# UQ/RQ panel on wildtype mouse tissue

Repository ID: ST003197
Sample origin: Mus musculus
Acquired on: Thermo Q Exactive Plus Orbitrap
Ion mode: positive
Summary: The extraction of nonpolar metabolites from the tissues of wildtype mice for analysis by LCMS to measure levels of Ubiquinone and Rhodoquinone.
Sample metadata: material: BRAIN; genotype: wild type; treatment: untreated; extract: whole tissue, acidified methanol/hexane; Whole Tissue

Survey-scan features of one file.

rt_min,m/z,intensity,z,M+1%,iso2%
1.66,842.520,4.4e4,1,56,-
1.66,772.043,4.2e4,-,-,-
1.66,766.063,3.2e4,-,-,-
1.66,850.520,2.9e4,-,-,-
1.67,848.553,4.9e4,-,-,-
1.67,868.510,4.7e4,-,-,-
1.67,780.033,3.9e4,-,-,-
1.67,869.495,3.0e4,-,-,-
1.67,847.545,8.0e4,-,-,-
1.67,765.057,3.7e4,-,-,-
1.67,805.550,3.3e4,-,-,-
1.67,778.041,2.5e4,-,-,-
1.68,810.523,5.3e4,1,68,-
1.68,863.548,3.7e4,-,-,-
1.68,864.533,3.2e4,-,-,-
1.68,827.549,3.1e4,-,-,-
1.68,907.518,2.5e4,-,-,-
1.68,910.547,6.4e4,-,-,-
1.68,881.502,4.2e4,-,-,-
1.68,776.322,4.4e4,-,-,-
1.68,768.321,3.1e4,-,-,-
1.68,792.046,2.9e4,-,-,-
1.68,765.052,2.6e4,-,-,-
1.69,787.619,2.7e4,-,-,-
1.69,854.561,3.0e4,-,-,-
1.69,803.579,4.6e4,-,-,-
1.69,818.562,3.3e4,1,70,-
1.70,805.563,3.5e4,-,-,-
1.72,866.536,4.0e4,-,-,-
1.72,842.513,3.3e4,1,63,-
1.72,878.512,2.5e4,-,-,-
1.73,780.038,2.4e4,-,-,-
1.73,874.501,2.8e4,-,-,-
1.74,906.599,4.0e4,-,-,-
1.74,818.591,3.5e4,-,-,-
1.74,868.500,3.3e4,-,-,-
1.74,857.529,2.9e4,-,-,-
1.74,878.495,2.5e4,-,-,-
1.75,825.571,2.9e4,-,-,-
1.76,863.542,2.9e4,-,-,-
1.77,776.322,4.2e4,-,-,-
1.77,881.497,4.1e4,-,-,-
1.77,856.596,4.1e4,-,-,-
1.77,763.592,2.5e4,-,-,-
1.78,818.588,3.4e4,-,-,-
1.78,881.509,3.4e4,-,-,-
1.78,864.527,2.8e4,-,-,-
1.78,738.542,2.5e4,-,-,-
1.79,822.523,4.1e4,-,-,-
1.79,906.624,5.1e4,-,-,-
1.79,685.191,3.3e4,-,-,-
1.79,741.532,3.0e4,-,-,-
1.79,776.855,4.8e4,-,-,-
1.80,852.504,4.1e4,-,-,-
1.80,830.555,5.5e4,-,-,-
1.81,876.524,3.0e4,-,-,-
1.81,805.566,3.7e4,-,-,-
1.82,676.525,6.0e4,-,-,-
1.82,868.493,2.9e4,-,-,-
1.82,765.522,3.3e4,-,-,-
1.82,831.565,3.5e4,-,-,-
1.82,697.210,2.9e4,-,-,-
1.82,906.622,4.4e4,-,-,-
1.82,685.195,2.7e4,-,-,-
1.83,820.561,7.0e4,-,-,-
1.83,820.572,7.5e4,-,-,-
1.83,928.757,3.1e4,-,-,-
1.84,845.533,2.5e4,-,-,-
1.84,830.555,5.5e4,-,-,-
1.84,854.582,3.2e4,-,-,-
1.84,874.477,3.1e4,-,-,-
1.84,876.529,3.1e4,1,64,-
1.86,765.530,3.9e4,-,-,-
1.86,876.523,3.6e4,-,-,-
1.86,853.506,2.9e4,-,-,-
1.86,854.559,2.5e4,-,-,-
1.87,928.773,3.7e4,-,-,-
1.87,882.505,4.0e4,-,-,-
1.87,817.539,2.6e4,-,-,-
1.88,874.476,3.6e4,-,-,-
1.88,928.761,3.2e4,-,-,-
1.88,742.567,3.1e4,-,-,-
1.88,818.570,2.9e4,1,70,-
1.88,866.470,2.5e4,-,-,-
1.89,820.572,6.8e4,-,-,-
1.89,876.538,3.9e4,-,-,-
1.89,857.574,3.7e4,-,-,-
1.89,868.475,3.4e4,1,62,-
1.89,856.593,6.6e4,-,-,-
1.89,831.570,3.8e4,-,-,-
1.89,881.513,3.8e4,-,-,-
1.90,805.572,3.5e4,-,-,-
1.90,856.569,6.5e4,-,-,-
1.90,868.493,3.0e4,-,-,-
1.91,623.502,3.1e4,-,-,-
1.91,883.525,2.6e4,-,-,-
1.91,763.595,3.3e4,-,-,-
1.92,876.520,3.1e4,-,-,-
1.92,805.568,4.6e4,-,-,-
1.92,829.540,3.0e4,-,-,-
